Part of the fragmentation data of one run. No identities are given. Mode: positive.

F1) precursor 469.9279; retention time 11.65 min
strong (>30%): 129.989 200.956 158.966 265.967 197.978
medium (5-30%): 190.927 349.197 255.121 130.981 385.167 265.093 403.324 467.543 282.317 266.972 226.949 330.882
weak (<5%): 241.112

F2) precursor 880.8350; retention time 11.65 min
strong (>30%): 608.885 226.954 605.904 430.918 566.894 472.901 362.933 469.929 540.888 610.918 673.879 810.610 811.632 158.965 878.587 634.889 175.953 743.890 812.602 217.097 474.942 744.835

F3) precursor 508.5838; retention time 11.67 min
strong (>30%): 508.588
medium (5-30%): 197.978 475.321 158.964 391.816 430.217 135.005 313.881 340.905 375.137 427.254 208.946 492.552 371.154 217.079 487.411 504.796 226.950 504.854 242.272 506.349 292.309

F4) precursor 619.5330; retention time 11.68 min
strong (>30%): 619.532 226.951
medium (5-30%): 272.910 477.980 276.936 279.236 544.861 617.503 208.943 216.925 313.281 362.937 218.924 270.987 336.925 363.279 282.307 349.163 137.089 158.969 325.280 150.129

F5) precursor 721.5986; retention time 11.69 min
strong (>30%): 721.599 226.955
medium (5-30%): 158.963 173.109 272.115 472.892 362.935 244.938 646.399 482.542 692.803 244.981 343.984 639.556 107.969 401.946 536.872 477.119 515.020 150.127 379.920 380.033

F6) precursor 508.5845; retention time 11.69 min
strong (>30%): 508.586
medium (5-30%): 505.324 240.924 371.146 243.082 300.926 158.966 168.988 270.319 324.889 492.561 129.986 262.910 254.276 244.138 272.914 311.144 135.051 414.856 298.913 226.950 506.555

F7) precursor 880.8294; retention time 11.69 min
strong (>30%): 226.957 608.869 676.863 430.922 472.910 702.867 474.943 469.915 719.873 605.917 193.086 606.916 474.895 792.581 607.923 702.312 610.930 540.952 540.897 819.886 673.908 473.916

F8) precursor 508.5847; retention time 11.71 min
strong (>30%): 508.586
medium (5-30%): 158.970 256.301 129.989 270.321 293.171 107.965 138.067 332.869 506.353 255.295 307.144 489.294 256.260 371.162 381.291 506.586 373.200 489.967 465.509 313.888 375.345

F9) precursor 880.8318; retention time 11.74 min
strong (>30%): 226.955 608.889 404.912 540.877 472.908 676.857 217.107 606.916 472.892 679.946 319.114 754.283 741.860 610.907 408.967 498.893 411.204 619.473 676.892 746.887 386.962 257.079

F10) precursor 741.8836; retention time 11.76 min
strong (>30%): 184.077 226.953 336.934 265.967
medium (5-30%): 200.950 472.903 696.533 150.127 247.057 268.945 612.169 158.964 401.940 522.531 129.999 425.126 476.823 163.108 294.940 448.812 683.515 738.770

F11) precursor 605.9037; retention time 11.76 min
strong (>30%): 200.954 265.966 226.955 336.932 129.989
medium (5-30%): 197.982 106.952 603.484 123.040 174.949 404.188 569.352 539.397 205.044 268.940 603.611 158.967 455.040 216.932 366.891 159.964 603.425

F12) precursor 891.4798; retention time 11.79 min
strong (>30%): 226.953
medium (5-30%): 158.964 620.562 483.198 447.906 227.952 283.020 200.030 448.892 464.990 588.834 678.924 472.920 430.917 333.170 466.235 591.556 265.962 640.906 570.853 750.773 620.527

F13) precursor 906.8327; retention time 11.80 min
strong (>30%): 430.917 362.929 226.953 498.907 566.901 619.535
medium (5-30%): 634.888 499.912 243.938 432.921 664.333 564.868 806.893 279.120 311.084 826.601 839.612 364.938 743.749 158.961 313.169 296.948

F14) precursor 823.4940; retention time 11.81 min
strong (>30%): 226.953 158.964
medium (5-30%): 619.524 430.917 292.905 185.087 566.911 362.932 216.924 678.296 336.937 366.922 621.531 821.773 601.188 692.829 184.077 803.787 394.907 821.608 142.060 223.091

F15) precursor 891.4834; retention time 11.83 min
strong (>30%): 226.953
medium (5-30%): 158.966 294.946 540.894 298.167 615.537 282.967 227.964 231.140 488.883 585.525 502.880 239.967 270.973 437.184 228.962 687.810 448.935 404.924 417.914 550.945 269.133

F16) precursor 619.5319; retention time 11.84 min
strong (>30%): 619.534
medium (5-30%): 200.958 226.955 363.289 335.261 145.964 341.306 404.904
weak (<5%): 342.384 281.940 464.848 577.444 313.275 315.297 342.314 417.048 280.235 294.935 221.082 298.917 300.315 339.158

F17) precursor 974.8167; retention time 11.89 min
strong (>30%): 498.908 430.914 226.954 566.888 362.927 158.961 619.528
medium (5-30%): 850.448 702.867 345.229 613.351 909.530 363.954 312.174 196.017 270.974 378.912 479.983 294.936 311.225 431.897 766.575

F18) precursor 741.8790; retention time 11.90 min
strong (>30%): 184.075 265.961 226.953 605.552 336.927 401.942 200.953
medium (5-30%): 595.522 285.006 265.164 437.188 398.173 311.941 430.919 475.290 542.781 247.242 404.919 227.950 273.173 381.295 540.892

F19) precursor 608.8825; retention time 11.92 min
strong (>30%): 200.953 226.955
medium (5-30%): 158.965 336.921 337.182 265.955 135.002 606.068 387.017 309.983 125.135 299.102 459.364 506.573 268.943 252.072 158.054 422.213 123.047 606.387 189.080 247.918

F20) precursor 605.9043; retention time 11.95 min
strong (>30%): 200.952 265.965 158.964 226.953 129.988
medium (5-30%): 603.479 90.977 132.991 151.137 336.929 189.127 501.390 507.039 266.901 150.120 336.942 266.962 420.853 332.912 223.170 388.859 604.389

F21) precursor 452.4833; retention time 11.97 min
strong (>30%): 452.486
medium (5-30%): 200.202 181.155 405.209 150.066 209.079 265.972 256.265 175.033 284.289 226.953 340.046 301.140 228.232 316.847 349.126 247.095 413.269
weak (<5%): 389.476 449.694 351.667 449.740

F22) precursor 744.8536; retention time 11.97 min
strong (>30%): 226.956 336.930 184.074 200.951 270.980 265.968 135.004 606.550 158.966 605.570 338.968
medium (5-30%): 362.932 430.894 744.855 228.954 243.942 267.975 135.116 741.612 164.010 443.268 185.072

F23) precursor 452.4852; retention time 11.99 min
strong (>30%): 452.485
medium (5-30%): 200.205 230.931 200.955 379.315 387.158 393.149 240.235 135.002 307.151 208.133 450.374 114.092 229.235 270.273 116.107 257.150 420.718 228.238 298.308 392.250 393.192

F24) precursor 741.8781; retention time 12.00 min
strong (>30%): 336.929 226.953 200.954 404.919 265.960 184.075 401.936 469.925 268.943
medium (5-30%): 399.934 124.999 330.936 459.428 150.129 289.150 605.534 158.971 468.094 738.785 566.885 362.274 383.310

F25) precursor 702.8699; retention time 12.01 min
strong (>30%): 226.953
medium (5-30%): 158.964 362.927 294.941
weak (<5%): 227.957 478.852 699.409 366.964 109.103 296.952 184.072 364.254 394.899 339.290 404.916 265.962 124.999 228.951 593.241 243.215 249.162 434.894

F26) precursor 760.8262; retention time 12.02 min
strong (>30%): 226.951 422.892 404.924 488.883 420.887 486.921 431.906 270.975 353.887 294.928 613.834 758.838 268.943
medium (5-30%): 362.930 431.791 184.084 490.536 611.101 265.963 463.035 216.933 158.965

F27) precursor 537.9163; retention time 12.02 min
strong (>30%): 200.952 282.279 158.960 265.963 135.000 197.981 226.952 129.989 270.319 130.993 401.228
medium (5-30%): 284.293 227.953 158.022 174.957 311.306 493.317 366.918 230.928 299.305 398.896 495.538

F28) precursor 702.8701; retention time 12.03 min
strong (>30%): 226.953
medium (5-30%): 362.931 294.942 430.922 227.955 150.128 158.963 363.941
weak (<5%): 399.198 151.128 579.545 313.274 660.832 227.977 228.948 563.115 634.864 184.078 268.937 566.918 295.951 297.928

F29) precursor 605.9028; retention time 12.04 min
strong (>30%): 226.951 200.955 265.963 197.974 158.965
medium (5-30%): 336.927 384.336 383.329 509.147 603.456 407.315 331.150 411.345 520.577 406.315 235.136 337.920 603.377 129.990 135.002 176.977 268.937

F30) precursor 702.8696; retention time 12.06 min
strong (>30%): 226.953 362.931
medium (5-30%): 158.967 227.959 430.916 294.939 150.135
weak (<5%): 124.126 226.990 563.549 353.102 519.868 228.953 230.931 295.937 498.891 135.002 50.008 339.286 297.003 298.026 432.917

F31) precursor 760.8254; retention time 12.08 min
strong (>30%): 226.953 362.934
medium (5-30%): 420.896 430.923 717.482 352.906 247.098 694.557 693.547 488.312 598.814 216.927 271.984 338.920 623.547 184.069 218.924 226.866 498.901 354.951 404.924 423.953

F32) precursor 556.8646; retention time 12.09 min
strong (>30%): 226.952 216.924 129.992 353.091 162.945 366.916 502.871 501.484 355.135 519.828
medium (5-30%): 158.962 509.523 554.891 554.377 298.925 443.151 230.925 240.919 399.313 198.982 554.555 265.962

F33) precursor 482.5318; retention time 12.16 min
strong (>30%): 482.538
medium (5-30%): 258.278 254.285 129.990 158.969 282.313 97.106 256.301 226.950 157.100 240.069 267.083 242.279 464.536 140.956 378.215 127.147 233.074 240.282 259.289 346.239 260.287

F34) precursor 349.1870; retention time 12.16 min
strong (>30%): 349.187
medium (5-30%): 347.169 302.288 333.152 308.185

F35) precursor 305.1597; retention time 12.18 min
strong (>30%): 305.162 212.243 91.055
medium (5-30%): 240.050 303.140 290.180 150.124 134.109 84.027

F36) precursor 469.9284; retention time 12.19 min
strong (>30%): 129.987 158.967 265.962 226.957 440.202
medium (5-30%): 467.822 200.959 223.126 251.128 385.308 244.076 216.930 132.036 265.998 312.877 198.999 200.890 198.968 140.135 312.114 381.236 332.132

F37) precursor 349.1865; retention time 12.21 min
strong (>30%): 349.186
medium (5-30%): 129.986 240.053 347.177 245.115 193.080 331.175

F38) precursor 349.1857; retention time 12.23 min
strong (>30%): 349.183
medium (5-30%): 223.126 315.152 263.126 347.154

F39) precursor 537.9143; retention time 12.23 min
strong (>30%): 200.951 226.951 129.987
medium (5-30%): 265.964 197.976 284.294 162.938 198.960 535.195 151.106 478.541 221.977 283.291 367.921 535.600 160.970 504.295 506.806 492.539 158.963 454.717 535.296

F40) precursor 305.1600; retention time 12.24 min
strong (>30%): 305.159 212.238 91.052 122.095
medium (5-30%): 291.184 249.123 213.973 286.179

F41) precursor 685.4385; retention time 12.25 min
strong (>30%): 685.437 226.948
medium (5-30%): 200.958 150.129 294.949 265.973 133.858 481.214 638.746 158.963 343.305 410.111 664.825 211.095 325.068 353.940 371.120 136.104 284.267 406.921 600.920 547.354

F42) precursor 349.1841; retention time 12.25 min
strong (>30%): 349.183 163.070 190.116
medium (5-30%): 121.088 159.039 307.190 188.075 320.235 319.858 320.948
weak (<5%): 286.981

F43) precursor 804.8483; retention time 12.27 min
strong (>30%): 226.953 362.927 783.525
medium (5-30%): 498.919 216.920 430.914 242.930 567.880 733.645 500.904 802.823 150.124 130.006 356.904 802.583 668.551 522.572 381.291 464.239 723.781 465.222 223.066

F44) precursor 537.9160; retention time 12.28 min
strong (>30%): 200.953 265.964 158.963 129.988 226.955
medium (5-30%): 197.975 135.006 395.263 254.104 269.933 130.993 270.987 402.293 334.174 256.984 395.136 399.218 517.367 300.981 187.998 275.160 336.933

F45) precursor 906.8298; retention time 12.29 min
strong (>30%): 430.916 362.931 498.904 226.952 566.894
medium (5-30%): 634.874 431.917 499.938 158.966 661.258 90.981 442.942 568.905 750.287 401.942 612.361 559.913 634.964 668.278 540.885 265.968 842.521

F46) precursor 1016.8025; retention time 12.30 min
strong (>30%): 226.952 472.910 678.903
medium (5-30%): 540.890 608.880 200.953 242.929 227.974 430.961 770.840 822.806 123.047 295.140 216.921 609.002 790.319 469.928 669.833 158.964 474.952 450.969 539.924

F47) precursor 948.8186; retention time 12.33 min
strong (>30%): 226.954 540.894 608.872 430.921 498.905 474.948 336.928 469.922 294.934 537.904 605.900
medium (5-30%): 678.927 406.965 566.918 608.911 550.935 719.878 810.586 362.946 174.938 417.251 536.992

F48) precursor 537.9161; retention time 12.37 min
strong (>30%): 200.954 158.964 197.976 129.987 226.956
medium (5-30%): 191.108 265.971 520.595 251.084 189.006 289.140 216.930 270.918 535.370 130.975 162.935 535.326 233.129 135.009 198.979 201.850 218.924

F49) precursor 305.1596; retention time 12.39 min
strong (>30%): 91.055 212.239 162.123 213.245 146.094 172.078
medium (5-30%): 290.190

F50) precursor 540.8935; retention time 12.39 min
strong (>30%): 200.953 135.003
medium (5-30%): 158.967 134.028 226.950 211.092 197.975 296.167 538.598 395.964 420.866 267.968 150.124 218.107 268.307 436.486 229.750 305.097 129.991 315.905 151.971 405.918

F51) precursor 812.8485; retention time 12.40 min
strong (>30%): 150.129
medium (5-30%): 226.954 430.917 810.600 151.129 469.932 474.939 401.955 200.954 540.618 294.949 362.927 401.945 702.860 406.962 723.551 610.914 135.106 542.955 607.912 790.862 676.864

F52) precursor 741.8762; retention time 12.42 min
strong (>30%): 336.931 184.074 226.953 158.965 265.962 200.953 270.984
medium (5-30%): 361.275 242.936 246.941 236.132 235.133 366.910 218.963 318.908 333.956 129.988 404.920 468.942 664.753 294.937 150.124

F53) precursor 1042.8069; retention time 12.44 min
strong (>30%): 430.918 226.953 566.893 498.903 634.886 158.969 567.897 431.932 470.966
medium (5-30%): 773.319 488.867 563.937 341.309 582.942 362.925 676.856 766.764 812.846 135.009 299.137 499.913 538.598

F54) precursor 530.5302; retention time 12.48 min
strong (>30%): 530.535 226.951 197.086 329.239 158.965 190.921
medium (5-30%): 330.893 197.974 135.007 301.047 200.955 406.375 528.540 280.001 189.026 496.340 528.347 82.940 365.208 209.087 397.034 280.161

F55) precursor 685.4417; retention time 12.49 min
strong (>30%): 395.884 158.967 129.992 226.955 683.450 220.104 265.958 576.884 378.250 362.927 174.144 207.018 410.853 531.403 413.953 298.923 254.993 640.588 227.959 346.958 131.894 326.897

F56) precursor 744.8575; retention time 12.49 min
strong (>30%): 226.952 472.909 184.075 336.925 404.917 469.931 401.943 474.940 498.913 540.891 606.529 265.962 333.961 651.891 263.136 605.551 200.960
medium (5-30%): 281.940 233.120 542.925 158.964 541.831

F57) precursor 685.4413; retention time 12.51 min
strong (>30%): 685.441 226.954
medium (5-30%): 158.966 619.543 137.117 306.040 325.032 357.171 394.879 286.981 345.887 352.900 620.544 336.932 631.789 200.958 492.861 664.492 272.122 505.852 106.950 541.901

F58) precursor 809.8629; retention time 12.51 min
strong (>30%): 150.129 265.965 226.954 336.935
medium (5-30%): 472.905 608.884 200.952 158.966 135.002 294.945 625.509 706.749 381.310 401.939 670.600 427.139 628.525 749.535 151.137 301.147 420.877 530.541

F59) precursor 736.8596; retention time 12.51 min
strong (>30%): 226.953 670.620 158.969 362.938 381.290 270.980 430.910
medium (5-30%): 336.932 361.271 363.943 265.972 594.779 401.942 464.900 311.011 673.603 213.947 364.931 184.073 200.958 541.892 672.617

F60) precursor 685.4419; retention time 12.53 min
strong (>30%): 685.433 683.422 226.950 265.964 432.929 617.504 216.924
medium (5-30%): 450.995 299.929 350.116 459.248 624.853 683.481 136.115 197.974 366.891 447.919 683.588 619.533 617.609 450.293 401.920

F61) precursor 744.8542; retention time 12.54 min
strong (>30%): 404.921 474.942 472.905 540.902 226.954 336.929 294.942 605.553 606.556 541.880 401.935 430.913 235.128 608.879 265.970 406.941 189.154 612.893 144.078 578.865 622.831 366.899

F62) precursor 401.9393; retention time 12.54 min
strong (>30%): 129.989 283.275 331.204 158.959 197.975 211.167 226.956 137.057
medium (5-30%): 199.002 255.121 269.299 362.911 266.309 150.124

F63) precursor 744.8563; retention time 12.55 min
strong (>30%): 472.905 226.955 404.917 336.931 537.909 540.894 184.075 608.880 401.945 430.917 200.952 265.962 235.173 129.986 311.931 343.995 576.903 606.565 709.402 362.931 227.956 665.318

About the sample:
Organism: Homo sapiens
MS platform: maXis
Study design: Longitudinal sputum samples from a single cystic fibrosis patient over about four years, covering four pulmonary exacerbation events. The study asks whether lipids and other metabolites track exacerbation, treatment and stable states in this individual.
Clinical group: cystic fibrosis
Method: maXis qTOF, positive mode
Material: sputum
Extract: ethyl acetate then methanol
Study: 4y longitudinal
